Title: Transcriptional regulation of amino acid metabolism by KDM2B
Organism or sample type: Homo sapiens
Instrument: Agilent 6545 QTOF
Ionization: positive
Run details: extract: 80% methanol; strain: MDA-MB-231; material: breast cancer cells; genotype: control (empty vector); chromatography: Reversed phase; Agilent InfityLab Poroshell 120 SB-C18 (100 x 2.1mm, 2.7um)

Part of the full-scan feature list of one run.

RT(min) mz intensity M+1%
0.19 444.4588 2.5e5 -
0.33 161.9691 3.4e5 -
0.37 296.8983 1.8e5 -
0.51 131.9612 2.1e5 -
0.52 127.0752 1.8e5 -
0.65 131.9740 1.8e5 -
0.86 161.9808 3.3e5 -
0.90 131.9612 1.9e5 -
0.98 246.0889 1.1e6 -
0.98 307.6521 6.8e5 -
0.99 177.1381 4.1e5 -
0.99 303.1472 3.0e5 -
0.99 343.1439 2.6e5 -
0.99 245.0815 2.5e5 -
1.00 232.1800 1.3e6 16
1.00 174.1358 4.6e5 31
1.00 360.0695 2.6e5 -
1.00 230.1169 2.2e5 -
1.01 271.1974 7.4e5 15
1.01 250.9326 3.6e5 -
1.01 325.6268 3.4e5 50
1.01 278.9639 2.9e5 -
1.01 183.1412 2.4e5 27
1.01 127.0752 2.0e5 -
1.02 216.9502 1.1e6 9
1.02 230.9659 1.1e6 15
1.02 130.9650 1.0e6 -
1.02 248.9763 9.2e5 -
1.02 328.1197 7.3e5 31
1.02 286.9579 6.4e5 -
1.02 264.9483 6.3e5 -
1.02 200.9723 5.6e5 -
1.02 263.9409 5.2e5 -
1.02 291.6392 4.3e5 -
1.02 277.9566 3.8e5 -
1.02 145.6071 3.7e5 -
1.02 400.9380 2.9e5 -
1.02 414.9542 2.7e5 -
1.02 362.9560 2.3e5 -
1.02 200.7655 2.0e5 -
1.02 317.8995 1.9e5 -
1.02 415.9541 1.8e5 -
1.04 85.0890 1.4e6 -
1.04 146.0297 1.1e6 -
1.04 214.9882 8.3e5 23
1.04 161.0291 7.7e5 -
1.04 114.9876 7.6e5 -
1.04 88.9906 7.6e5 -
1.04 110.0087 7.0e5 -
1.04 181.0013 6.1e5 -
1.04 102.6170 5.4e5 -
1.04 125.9861 4.4e5 -
1.04 330.9298 4.2e5 -
1.04 180.0400 4.2e5 -
1.04 156.0137 3.9e5 -
1.04 174.9750 3.8e5 -
1.04 300.9738 3.8e5 -
1.04 140.9520 3.7e5 -
1.04 346.9785 3.7e5 -
1.04 332.9628 3.5e5 -
1.04 344.9460 3.4e5 -
1.04 161.9690 3.3e5 -
1.04 262.9919 3.2e5 -
1.04 176.9741 2.6e5 -
1.04 195.0169 2.6e5 -
1.04 158.0123 2.6e5 -
1.04 416.9515 2.2e5 -
1.04 301.9741 2.2e5 -
1.04 314.9525 2.1e5 -
1.04 348.9407 1.9e5 -
1.04 144.9474 1.9e5 -
1.04 193.0191 1.9e5 -
1.04 347.9797 1.9e5 -
1.04 241.9990 1.8e5 -
1.04 302.9708 1.8e5 -
1.04 401.9396 1.8e5 -
1.05 268.9600 1.3e6 -
1.05 282.9749 1.2e6 -
1.05 153.0065 9.8e5 -
1.05 305.1469 7.1e5 -
1.05 94.1039 1.9e5 -
1.05 85.5907 1.9e5 -
1.05 311.1412 1.8e5 -
1.06 454.9118 1.3e6 -
1.06 265.1439 7.9e5 -
1.06 168.1466 7.8e5 -
1.06 225.2041 3.3e5 -
1.06 267.1422 3.1e5 -
1.07 288.9212 1.5e6 -
1.07 206.9542 1.1e6 -
1.07 522.8987 1.1e6 -
1.07 205.9569 1.0e6 -
1.07 590.8859 9.5e5 -
1.07 658.8731 8.5e5 -
1.07 236.9063 7.2e5 -
1.07 304.8931 7.1e5 -
1.07 440.8691 5.5e5 -
1.07 372.8814 4.2e5 -
1.08 356.9079 1.3e6 -
1.08 718.8358 1.3e6 -
1.08 424.8943 1.1e6 -
1.09 435.3984 5.9e5 -
1.09 193.1308 5.4e5 -
1.09 600.2839 5.4e5 -
1.09 115.0367 5.4e5 -
1.09 160.1806 4.6e5 -
1.09 263.1459 2.6e5 -
1.09 441.2973 2.3e5 -
1.10 365.2745 1.2e6 -
1.10 251.1593 6.7e5 -
1.10 82.0268 5.7e5 -
1.10 218.1857 5.1e5 -
1.10 185.1144 3.3e5 -
1.10 195.1353 3.2e5 -
1.10 180.1356 2.4e5 -
1.10 209.1143 1.8e5 -
1.12 234.8931 1.4e6 -
1.12 186.9113 7.4e5 -
1.12 124.9375 5.9e5 -
1.12 308.8470 4.8e5 -
1.12 182.9016 4.4e5 -
1.12 246.8672 4.4e5 -
1.12 144.9522 3.3e5 -
1.13 464.7518 1.4e6 -
1.13 598.6597 5.9e5 -
1.13 650.6545 5.2e5 -
1.13 656.6197 3.6e5 -
1.17 622.5438 4.7e5 -
1.17 570.6393 4.4e5 -
1.17 688.5544 4.3e5 -
1.17 806.4470 3.5e5 -
1.17 736.5068 3.1e5 -
1.17 668.5214 3.0e5 -
1.17 544.6149 2.8e5 -
1.17 170.8540 2.2e5 -
1.17 766.4808 2.1e5 -
1.18 452.7499 1.5e6 -
1.18 328.7548 1.5e6 -
1.18 234.8929 1.4e6 -
1.18 492.6485 1.4e6 -
1.18 556.6420 1.3e6 -
1.18 502.6775 1.3e6 -
1.18 496.6865 1.3e6 -
1.18 510.7093 1.3e6 -
1.18 516.6747 1.2e6 -
1.18 446.6698 1.2e6 -
1.18 298.8175 1.2e6 -
1.18 444.7178 1.1e6 -
1.18 560.6369 1.1e6 -
1.18 472.6928 1.0e6 -
1.18 356.7762 1.0e6 -
1.18 156.8771 1.0e6 -
1.18 354.7792 9.9e5 -
1.18 524.7063 9.7e5 -
1.18 414.7342 9.6e5 -
1.18 406.7930 9.1e5 -
1.18 574.6327 9.1e5 -
1.18 616.5983 8.8e5 -
1.18 554.6459 8.7e5 -
1.18 506.6262 8.6e5 -
1.18 512.6809 8.5e5 -
1.18 114.8926 8.5e5 -
1.18 106.9506 8.2e5 -
1.18 504.6285 7.7e5 -
1.18 412.7379 7.4e5 -
1.18 614.5990 7.3e5 -
1.18 618.5943 7.2e5 -
1.18 582.6657 7.1e5 -
1.18 474.6902 6.8e5 -
1.18 470.6954 6.7e5 -
1.18 526.7041 6.5e5 -
1.18 288.7679 6.4e5 -
1.18 564.5839 6.3e5 -
1.18 532.6498 6.3e5 -
1.18 624.6302 6.3e5 -
1.18 530.6528 6.0e5 -
1.18 522.7091 5.9e5 -
1.18 630.5960 5.8e5 -
1.18 684.5850 5.8e5 -
1.18 632.5939 5.7e5 -
1.18 676.5526 5.6e5 -
1.18 674.5552 5.5e5 -
1.18 416.7317 5.3e5 -
1.18 734.5107 4.9e5 -
1.18 590.6070 4.9e5 -
1.18 562.5873 4.8e5 -
1.18 588.6110 4.6e5 -
1.18 792.4683 4.3e5 -
1.18 732.5129 3.8e5 -
1.18 642.6241 3.7e5 -
1.18 648.5651 3.6e5 -
1.18 742.5450 3.5e5 -
1.18 542.6769 3.5e5 -
1.18 706.5259 3.5e5 -
1.18 540.6794 3.4e5 -
1.18 580.6699 3.3e5 -
1.18 672.5593 3.2e5 -
1.18 678.5498 3.1e5 -
1.18 346.7264 3.1e5 -
1.18 794.4641 3.1e5 -
1.18 788.4761 3.0e5 -
1.18 682.5870 3.0e5 -
1.18 646.5700 2.9e5 -
1.18 750.4828 2.8e5 -
1.18 730.5155 2.6e5 -
1.18 308.8468 2.5e5 -
1.18 462.6430 2.5e5 -
1.18 808.4445 2.5e5 -
1.18 293.1501 2.3e5 -
1.18 441.2972 2.2e5 -
1.18 619.5806 2.2e5 -
1.18 708.5204 1.8e5 -
1.18 172.8511 1.7e5 -
1.19 514.6782 1.5e6 -
1.19 285.9950 1.4e6 -
1.19 572.6356 1.0e6 -
1.19 348.0782 6.1e5 -
1.19 193.1307 5.5e5 -
1.19 186.9116 4.9e5 -
1.19 157.0137 4.2e5 -
1.19 401.9125 3.5e5 -
1.19 698.5830 3.2e5 -
1.19 328.9977 3.0e5 -
1.19 620.5456 2.9e5 -
1.19 404.6850 2.8e5 -
1.19 700.5800 2.5e5 -
1.21 548.6087 1.5e6 -
1.21 436.7345 1.4e6 -
1.21 606.5675 1.2e6 -
1.21 546.6120 1.2e6 -
1.21 448.6664 1.1e6 -
1.21 550.6067 1.1e6 -
1.21 266.0100 9.7e5 -
1.21 782.4403 9.2e5 -
1.21 608.5661 8.7e5 -
1.21 447.8374 8.3e5 -
1.21 784.4362 8.1e5 -
1.21 306.9567 8.0e5 -
1.21 486.6571 7.9e5 -
1.21 445.8401 7.3e5 -
1.21 338.0496 6.9e5 -
1.21 780.4436 6.7e5 -
1.21 604.5708 6.4e5 -
1.21 364.9152 5.9e5 -
1.21 128.0315 5.6e5 -
1.21 308.9537 5.4e5 -
1.21 690.5541 5.4e5 -
1.21 664.5267 5.3e5 -
1.21 250.9951 5.3e5 -
1.21 366.9122 5.2e5 -
1.21 798.4151 5.1e5 -
1.21 505.7961 4.8e5 -
1.21 271.0392 4.6e5 -
1.21 381.9274 4.5e5 -
1.21 666.5245 4.5e5 -
1.21 842.4444 4.2e5 -
1.21 612.6049 4.2e5 -
1.21 379.9298 4.2e5 -
1.21 124.0368 4.1e5 -
1.21 796.4179 3.6e5 -
1.21 778.4463 3.6e5 -
1.21 424.8711 3.3e5 -
1.21 397.9107 3.2e5 -
1.21 98.0215 2.9e5 -
1.21 846.4382 2.8e5 -
1.21 197.1004 2.7e5 -
1.22 331.9194 1.3e6 -
1.22 106.0500 1.1e6 -
1.22 389.8785 9.6e5 -
1.22 320.9656 9.3e5 -
1.22 151.0472 8.1e5 -
1.22 393.9205 8.0e5 -
1.22 287.9377 7.7e5 -
1.22 376.9279 7.5e5 -
1.22 378.9240 6.8e5 -
1.22 368.9566 6.6e5 -
1.22 509.8373 6.6e5 -
1.22 229.9794 6.1e5 -
1.22 344.8438 5.5e5 -
1.22 246.1803 5.1e5 -
1.22 321.9713 4.8e5 -
1.22 341.9460 4.5e5 -
1.22 155.0424 4.4e5 -
1.22 345.8965 4.4e5 -
1.22 402.8025 4.2e5 -
1.22 494.8415 4.2e5 -
1.22 358.8206 3.8e5 -
1.22 399.9057 3.5e5 -
1.22 166.9339 2.5e5 -
1.22 396.0089 2.4e5 -
1.22 413.9043 2.4e5 -
1.22 446.8109 2.1e5 -
1.22 177.0243 2.1e5 -
1.23 134.0446 1.2e6 -
1.23 449.8811 1.2e6 -
1.23 284.8877 1.1e6 -
1.23 399.1439 1.1e6 -
1.23 511.8824 9.0e5 -
1.23 205.0676 8.9e5 -
1.23 349.9381 8.7e5 -
1.23 283.9877 8.1e5 -
1.23 451.8785 7.7e5 -
1.23 296.0649 7.5e5 -
1.23 336.8385 6.9e5 -
1.23 430.9567 4.9e5 -
1.23 469.8974 4.8e5 -
1.23 108.0114 4.5e5 -
1.23 462.8055 4.5e5 -
1.23 407.8963 4.5e5 -
1.23 383.9711 4.1e5 -
1.23 375.0892 3.4e5 -
1.23 569.8395 3.4e5 -
1.23 571.8371 3.1e5 -
1.23 353.1072 3.0e5 -
1.23 441.9308 2.8e5 -
1.23 405.0229 2.8e5 -
1.23 355.9455 2.7e5 -
1.23 465.8561 2.6e5 -
1.23 475.9053 2.5e5 -
1.23 653.8207 2.4e5 -
1.23 513.8787 2.2e5 -
1.23 276.9847 2.2e5 -
1.23 527.8552 1.9e5 -
1.23 370.9537 1.9e5 -
1.23 297.9670 1.9e5 -
1.24 383.1145 1.5e6 24
1.24 207.9978 1.4e6 -
1.24 289.0159 1.2e6 -
1.24 380.9685 1.2e6 -
1.24 551.8989 1.1e6 -
1.24 361.0584 1.1e6 -
1.24 573.8824 1.1e6 -
1.24 339.0762 1.0e6 -
1.24 327.9562 1.0e6 -
1.24 87.0444 9.9e5 -
1.24 372.0869 9.5e5 -
1.24 481.0174 9.0e5 -
1.24 404.8470 8.4e5 -
1.24 502.9986 7.6e5 -
1.24 408.9747 6.9e5 -
1.24 445.9719 6.5e5 -
1.24 442.9695 6.3e5 -
1.24 459.0350 6.0e5 -
1.24 524.9820 5.9e5 -
1.24 386.9929 5.9e5 -
1.24 420.9877 5.7e5 -
1.24 600.9747 5.4e5 -
1.24 301.0283 5.1e5 -
1.24 693.8398 4.5e5 -
1.24 498.7826 4.4e5 -
1.24 622.9568 4.2e5 -
1.24 578.9946 3.6e5 -
1.24 322.1098 3.5e5 -
1.24 543.9494 3.5e5 -
1.24 349.1209 3.5e5 -
1.24 644.9404 3.4e5 -
1.24 720.9331 3.3e5 -
1.24 279.0467 3.1e5 -
1.24 238.0442 2.9e5 -
1.24 742.7399 2.7e5 -
1.24 742.9172 2.6e5 -
1.24 565.9302 2.6e5 -
1.24 158.0210 2.5e5 -
1.24 495.0480 2.4e5 -
1.24 168.0322 2.3e5 -
1.24 195.0024 2.2e5 -
1.24 520.0097 1.7e5 -
1.25 350.1043 1.1e6 -
1.25 85.0288 1.1e6 -
1.25 529.9177 1.0e6 -
1.25 502.8243 8.4e5 -
1.25 100.9886 8.1e5 -
1.25 86.0604 7.5e5 -
1.25 254.1491 6.9e5 -
1.25 437.0527 6.8e5 -
1.25 305.9738 6.5e5 -
1.25 317.0945 6.4e5 -
1.25 622.7836 6.3e5 -
1.25 144.1017 5.9e5 -
1.25 398.8382 5.6e5 -
1.25 671.8579 5.3e5 -
1.25 186.9996 5.1e5 -
1.25 458.8599 5.0e5 -
1.25 485.9533 4.8e5 -
1.25 649.8751 4.6e5 -
1.25 600.8003 4.4e5 -
1.25 176.1025 4.2e5 -
1.25 425.9324 4.0e5 -
1.25 268.0182 3.8e5 -
1.25 627.8946 3.7e5 -
1.25 557.0127 3.6e5 -
1.25 423.9901 3.5e5 -
1.25 378.0682 3.4e5 -
1.25 271.0526 3.4e5 -
1.25 316.1101 3.1e5 -
1.25 295.1131 2.2e5 -
1.25 252.1070 2.2e5 -
1.25 540.9464 2.2e5 -
1.26 180.0861 1.5e6 -
1.26 136.0478 1.0e6 -
